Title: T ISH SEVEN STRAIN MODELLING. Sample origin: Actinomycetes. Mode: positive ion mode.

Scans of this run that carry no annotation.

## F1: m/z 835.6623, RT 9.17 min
• [283.2641,5]
• [284.2676,1]
• [309.2786,3]
• [310.2827,2]
• [311.2938,5]
• [312.2977,2]
• [313.2989,1]
• [832.7223,2]
• [833.7386,1]
• [835.6631,100]

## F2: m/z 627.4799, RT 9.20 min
• [171.1481,2]
• [177.0698,2]
• [204.0106,2]
• [204.9887,2]
• [222.8829,2]
• [229.1945,2]
• [269.2514,2]
• [285.0064,3]
• [288.0164,2]
• [288.1461,2]
• [309.2737,3]
• [353.0065,1]
• [369.3731,2]
• [459.9938,2]
• [542.0189,2]
• [543.0087,2]
• [609.4732,2]
• [624.0269,7]
• [624.4886,2]
• [625.0437,3]
• [625.4648,13]
• [627.4785,100]

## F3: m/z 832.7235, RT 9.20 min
• [283.2661,23]
• [284.2645,11]
• [309.2795,90]
• [310.2833,22]
• [311.2945,100]
• [312.2962,24]
• [355.3207,3]
• [447.3419,4]
• [832.7264,12]

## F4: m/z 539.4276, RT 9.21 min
• [161.1332,2]
• [162.0473,2]
• [185.0774,2]
• [190.0805,2]
• [199.1016,2]
• [202.0381,2]
• [227.1926,2]
• [256.2705,1]
• [265.0625,2]
• [281.2925,3]
• [282.2794,10]
• [283.2850,5]
• [299.2939,2]
• [311.2921,2]
• [313.2872,2]
• [320.0323,2]
• [326.8134,2]
• [344.1367,2]
• [354.8253,2]
• [364.7798,2]
• [427.8093,2]
• [539.4270,100]

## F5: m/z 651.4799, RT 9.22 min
• [110.0949,1]
• [159.0717,1]
• [237.0559,1]
• [283.2631,2]
• [284.2660,1]
• [295.2351,1]
• [301.1393,1]
• [306.2756,1]
• [309.2733,2]
• [311.2925,1]
• [323.2427,2]
• [339.1476,1]
• [339.2876,1]
• [356.3016,1]
• [364.2520,1]
• [367.3574,1]
• [378.3772,1]
• [451.3400,1]
• [577.3932,1]
• [649.4670,1]
• [649.5023,1]
• [651.4810,100]

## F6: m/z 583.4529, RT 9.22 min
• [107.9664,7]
• [123.1135,6]
• [132.1006,6]
• [132.9888,5]
• [137.0521,4]
• [144.0803,5]
• [191.1740,4]
• [255.1580,4]
• [281.2991,5]
• [282.2793,19]
• [283.2681,8]
• [284.8049,4]
• [295.2960,4]
• [299.3008,10]
• [310.3249,7]
• [324.2639,7]
• [325.1955,10]
• [394.1996,5]
• [413.9740,4]
• [485.3732,4]
• [581.4368,100]
• [583.4515,58]

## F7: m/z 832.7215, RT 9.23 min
• [185.1544,4]
• [283.2645,14]
• [284.2677,5]
• [309.2790,97]
• [310.2805,28]
• [311.2950,100]
• [312.2965,26]
• [313.2998,4]
• [830.7067,6]
• [832.7227,7]

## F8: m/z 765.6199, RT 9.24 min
• [131.0461,2]
• [145.0947,2]
• [146.9127,1]
• [147.0588,2]
• [164.9265,1]
• [177.1085,2]
• [185.1518,5]
• [198.0163,2]
• [283.2611,21]
• [284.2611,3]
• [288.1080,2]
• [311.2944,2]
• [339.2222,2]
• [382.2632,2]
• [409.2379,2]
• [444.2516,2]
• [447.3009,1]
• [535.0211,2]
• [599.4218,2]
• [763.5173,3]
• [763.6036,2]
• [765.6190,100]

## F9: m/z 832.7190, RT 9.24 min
• [283.2619,15]
• [284.2597,3]
• [309.2767,94]
• [310.2760,25]
• [311.2924,100]
• [312.2954,20]
• [313.3050,4]
• [832.7141,5]

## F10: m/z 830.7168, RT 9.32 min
• [283.2647,4]
• [309.2772,72]
• [310.2818,11]
• [311.2923,100]
• [312.2935,20]

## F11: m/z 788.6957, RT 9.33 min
• [110.0702,7]
• [124.0412,7]
• [148.9801,5]
• [151.1514,7]
• [177.1038,6]
• [190.9079,5]
• [267.1019,6]
• [281.1403,6]
• [282.1690,5]
• [283.2651,100]
• [284.2662,8]
• [309.2781,16]
• [311.2925,68]
• [312.3004,6]
• [343.2140,6]
• [361.1937,5]
• [370.3402,6]
• [516.3880,6]
• [532.4788,6]
• [586.4692,5]
• [706.6229,9]
• [788.6948,24]

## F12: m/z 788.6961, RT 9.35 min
• [111.1194,5]
• [133.0895,6]
• [135.1080,6]
• [184.0751,7]
• [189.0080,6]
• [197.1507,5]
• [212.1781,5]
• [225.1459,5]
• [283.2655,100]
• [284.2641,24]
• [309.2845,10]
• [311.2911,60]
• [312.3018,12]
• [313.3005,5]
• [354.2975,6]
• [463.2644,5]
• [475.1857,6]
• [476.0504,6]
• [490.3276,5]
• [585.3954,5]
• [602.5100,5]
• [788.6960,22]
